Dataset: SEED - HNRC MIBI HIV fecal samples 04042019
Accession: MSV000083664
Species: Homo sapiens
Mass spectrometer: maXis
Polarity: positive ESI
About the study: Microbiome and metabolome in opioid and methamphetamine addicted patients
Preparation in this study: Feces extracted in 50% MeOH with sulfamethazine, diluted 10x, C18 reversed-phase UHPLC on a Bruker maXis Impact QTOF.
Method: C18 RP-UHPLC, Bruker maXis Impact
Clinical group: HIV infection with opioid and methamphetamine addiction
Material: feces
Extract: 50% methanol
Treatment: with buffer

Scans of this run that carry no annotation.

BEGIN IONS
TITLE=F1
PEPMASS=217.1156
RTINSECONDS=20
74.0607 7
95.0614 6
110.0706 4
116.0693 6
118.9213 7
119.0333 11
121.0492 10
136.0604 12
136.9260 5
148.0617 100
159.0679 4
160.0607 18
202.1075 5
END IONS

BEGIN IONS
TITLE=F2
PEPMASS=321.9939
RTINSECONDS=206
150.0458 7
152.0645 17
161.0175 11
177.0574 11
179.0486 10
185.0146 23
189.0152 16
196.0537 7
196.0969 7
213.0082 19
215.0155 11
223.0645 12
231.0245 7
240.0190 10
241.0070 67
242.0137 14
243.0190 100
244.0247 13
245.0152 18
259.0161 7
304.9701 8
321.9914 45
END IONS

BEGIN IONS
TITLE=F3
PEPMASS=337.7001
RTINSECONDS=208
89.0593 100
120.0819 19
124.0745 30
152.0590 16
164.0701 47
168.0453 24
177.1082 22
189.0417 48
207.0522 20
233.0708 39
241.0084 25
245.0194 16
277.0898 21
293.1392 20
315.1531 22
321.9970 42
END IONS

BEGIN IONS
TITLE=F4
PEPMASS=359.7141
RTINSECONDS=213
89.0597 100
111.0409 26
133.0846 70
144.0741 22
163.0263 23
175.0989 20
177.1125 33
233.0695 48
277.0920 35
END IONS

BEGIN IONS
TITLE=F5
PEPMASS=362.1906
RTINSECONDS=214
84.0795 83
129.1005 63
133.0841 74
177.1125 91
362.1931 100
END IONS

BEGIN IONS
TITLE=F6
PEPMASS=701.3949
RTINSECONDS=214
120.0814 4
129.1001 4
136.0767 5
143.1200 3
159.1126 3
350.8964 3
644.0090 16
701.3931 100
END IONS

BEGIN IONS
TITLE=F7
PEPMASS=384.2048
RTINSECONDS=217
89.0597 22
129.1007 5
133.0852 15
221.1388 5
277.1001 7
381.6989 5
384.2037 100
END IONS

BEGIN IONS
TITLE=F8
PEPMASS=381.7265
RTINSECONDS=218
72.0805 39
89.0586 73
103.0400 42
130.0612 41
133.0863 100
161.0651 41
177.1104 72
189.0455 52
277.0940 43
359.1826 38
END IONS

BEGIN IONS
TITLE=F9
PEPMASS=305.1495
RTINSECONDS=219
200.1067 31
201.1064 7
214.1192 7
217.1347 15
228.0999 5
242.1125 6
243.1513 6
245.1278 100
246.1306 8
259.1455 8
287.1402 34
288.1428 6
END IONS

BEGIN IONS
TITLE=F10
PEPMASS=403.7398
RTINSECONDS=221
73.0248 9
89.0594 94
111.0422 8
131.0685 21
133.0852 100
134.0866 12
144.0775 18
145.0157 8
161.0668 8
172.0039 8
177.1118 56
221.1308 8
251.0765 8
277.0975 18
381.7023 17
391.1855 10
END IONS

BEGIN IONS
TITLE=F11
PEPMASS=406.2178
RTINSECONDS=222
89.0580 22
177.1087 9
406.2162 100
END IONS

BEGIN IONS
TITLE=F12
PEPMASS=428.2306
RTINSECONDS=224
89.0589 11
90.0624 1
131.0684 1
133.0852 11
134.0873 2
136.0770 1
144.0767 4
145.0171 1
175.0965 1
177.1119 7
178.1145 2
196.0847 2
218.1021 1
221.1366 2
233.0676 1
277.0943 2
331.1685 1
391.1931 1
425.2196 2
425.7225 4
426.2231 1
428.2300 100
END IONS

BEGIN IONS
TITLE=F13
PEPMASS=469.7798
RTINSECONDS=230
80.0547 4
87.0436 4
89.0589 42
90.0604 4
122.0645 3
124.0794 5
133.0853 78
144.0771 20
166.0883 15
177.1111 37
188.1018 4
218.1015 5
221.1378 10
233.0732 6
271.1467 5
285.1565 4
343.1654 15
344.1731 100
345.1762 19
346.1806 5
375.1986 3
468.2459 12
END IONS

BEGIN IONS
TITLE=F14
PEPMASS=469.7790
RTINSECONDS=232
87.0449 8
89.0590 93
102.0687 9
124.0794 24
133.0853 100
155.1010 12
177.1136 19
221.1391 7
344.1727 85
463.2504 7
468.2535 12
END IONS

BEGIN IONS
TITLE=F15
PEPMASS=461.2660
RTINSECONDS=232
89.0579 19
98.0962 8
133.0833 12
144.0777 6
177.1116 5
396.2871 7
414.3021 100
415.3053 51
416.3021 8
458.2892 44
459.2942 18
END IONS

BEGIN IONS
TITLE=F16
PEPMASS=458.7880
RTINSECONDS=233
89.0604 5
98.0946 5
133.0857 6
355.2882 6
396.2892 13
414.3006 100
415.3063 30
END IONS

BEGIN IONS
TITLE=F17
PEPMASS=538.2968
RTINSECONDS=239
89.0598 4
122.0634 1
133.0851 7
134.0899 1
144.0769 5
166.0897 2
177.1117 4
178.1150 1
188.1016 1
221.1363 1
535.2893 2
535.7899 2
536.2855 1
538.2957 100
END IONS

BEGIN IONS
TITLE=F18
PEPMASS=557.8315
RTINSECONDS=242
87.0452 9
89.0587 67
102.0673 36
113.0587 5
122.0628 4
124.0799 15
129.1028 8
133.0852 100
134.0878 10
144.0755 4
146.0938 6
155.0974 5
166.0884 12
173.1294 6
177.1114 49
178.1144 8
188.1030 6
199.1004 4
221.1384 12
327.2019 5
347.1693 4
523.2711 4
END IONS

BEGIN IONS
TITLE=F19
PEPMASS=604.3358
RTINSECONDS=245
89.0594 4
133.0852 7
134.0898 1
144.0767 4
166.0894 3
177.1115 5
178.1145 1
188.1028 1
221.1380 1
232.1315 1
601.3275 2
601.8295 1
604.3353 100
END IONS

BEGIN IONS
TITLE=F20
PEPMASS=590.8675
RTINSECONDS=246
343.1655 65
344.1728 100
345.1760 15
466.2346 2
467.2395 2
468.2493 24
469.2565 17
470.2602 4
END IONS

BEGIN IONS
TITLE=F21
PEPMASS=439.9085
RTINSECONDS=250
89.0604 75
133.0845 35
144.0768 46
166.0939 33
189.0472 26
233.0668 24
437.8987 53
438.2351 47
439.9058 100
END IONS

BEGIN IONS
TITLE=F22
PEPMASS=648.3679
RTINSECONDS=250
84.0454 2
89.0602 4
120.0803 1
131.0736 2
133.0853 9
144.0776 7
159.0997 1
166.0912 5
177.1138 6
188.1037 3
220.9324 1
221.1370 2
463.2549 1
645.3617 3
645.8775 1
646.3745 1
648.3672 100
END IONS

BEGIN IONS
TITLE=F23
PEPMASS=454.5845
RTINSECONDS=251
86.0985 32
89.0600 97
133.0841 82
144.0788 100
145.0189 32
167.1191 38
177.1125 63
196.0863 41
218.0979 27
221.1437 32
233.0710 63
262.1258 32
365.1402 34
452.9099 55
END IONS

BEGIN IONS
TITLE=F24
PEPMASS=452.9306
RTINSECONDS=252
84.0816 48
90.0666 42
131.0667 45
133.0875 85
144.0793 41
146.0919 51
163.0289 46
167.1214 49
177.1120 100
189.0441 50
207.0549 40
243.1193 43
276.1902 73
375.1992 67
END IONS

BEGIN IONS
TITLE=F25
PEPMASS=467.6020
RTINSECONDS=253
86.0962 26
89.0600 81
133.0849 93
144.0743 44
177.1111 100
188.1040 27
221.1395 36
233.0702 32
250.1572 28
END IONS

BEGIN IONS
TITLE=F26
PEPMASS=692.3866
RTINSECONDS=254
89.0606 2
133.0854 7
136.0792 2
144.0781 6
159.0899 2
177.1109 3
221.1401 2
622.0409 2
689.3848 4
692.3884 100
END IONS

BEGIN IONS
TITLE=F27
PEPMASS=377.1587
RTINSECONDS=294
70.9939 3
91.0523 6
98.0054 100
99.0083 5
100.0013 6
105.0677 5
117.0722 4
120.0808 7
126.0393 5
146.1019 5
154.0321 18
155.0276 40
155.0828 3
172.0417 34
185.0736 4
203.0855 15
229.0639 17
250.1597 32
251.1595 6
285.1965 5
300.1365 10
328.1355 4
END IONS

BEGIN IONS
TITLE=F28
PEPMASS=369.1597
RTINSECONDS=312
70.9968 3
98.0054 48
117.0690 3
143.0781 4
146.0952 4
156.0469 100
157.0501 13
158.0468 6
187.0911 20
213.0702 24
215.0695 3
241.1362 3
250.1579 16
268.1682 5
284.1447 8
312.1406 3
END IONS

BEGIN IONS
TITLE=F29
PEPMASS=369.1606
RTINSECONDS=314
90.9771 4
91.0551 5
98.0057 52
126.0367 10
156.0478 100
157.0500 14
158.0434 5
187.0912 11
188.0923 4
213.0700 40
250.1609 12
268.1718 5
284.1411 8
285.1953 8
END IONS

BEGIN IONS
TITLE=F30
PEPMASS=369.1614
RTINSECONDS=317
91.0541 3
98.0055 100
99.0084 7
100.0019 3
117.0693 9
120.0809 4
129.0682 3
138.0361 20
140.0516 5
155.0271 56
156.0473 14
158.0958 3
169.0789 11
187.0886 14
195.0574 4
213.0681 13
250.1582 30
251.1632 7
266.1321 3
268.1684 6
284.1432 9
285.1964 3
END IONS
